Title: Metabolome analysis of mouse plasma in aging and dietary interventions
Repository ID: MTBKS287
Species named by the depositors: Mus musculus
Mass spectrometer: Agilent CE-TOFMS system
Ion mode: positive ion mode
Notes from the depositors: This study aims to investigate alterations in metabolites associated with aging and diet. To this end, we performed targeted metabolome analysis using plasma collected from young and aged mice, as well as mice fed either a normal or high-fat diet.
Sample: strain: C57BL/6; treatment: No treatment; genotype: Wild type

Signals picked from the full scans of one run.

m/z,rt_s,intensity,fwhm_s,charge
135.002,2594,5.4e3,5,-
66.024,2596,9.1e3,5,-
55.037,2597,1.1e4,52,-
66.672,2597,4.5e3,4,-
162.996,2597,3.2e3,6,-
65.958,2597,9.5e3,3,-
68.016,2598,3.6e3,4,-
66.959,2599,3.2e3,9,-
66.992,2599,3.2e3,6,-
65.893,2600,1.0e4,6,-
66.521,2600,5.1e3,6,-
67.162,2600,3.3e3,6,-
107.073,2601,3.7e3,21,-
84.962,2601,3.5e3,109,-
153.030,2602,6.7e3,69,-
162.991,2602,5.3e3,11,-
165.063,2602,4.6e3,11,-
135.027,2603,2.8e3,9,-
297.245,2603,2.8e3,10,-
369.301,2603,4.9e3,303,-
83.149,2603,2.7e3,9,-
107.069,2604,4.3e3,11,-
67.021,2604,3.2e3,7,-
65.902,2605,1.0e4,10,-
66.413,2605,6.2e3,5,-
425.220,2605,6.7e3,5,-
64.961,2606,2.6e3,5,-
65.864,2607,1.1e4,7,-
65.827,2607,1.2e4,9,-
182.033,2607,3.1e3,49,-
153.035,2609,6.0e3,10,-
151.095,2610,3.8e3,14,-
66.992,2610,3.0e3,6,-
65.967,2611,9.3e3,7,-
425.220,2611,6.5e3,4,-
116.996,2612,5.5e3,11,-
68.017,2614,3.8e3,11,-
66.230,2615,8.4e3,11,-
67.025,2615,3.2e3,9,-
66.493,2616,5.4e3,5,-
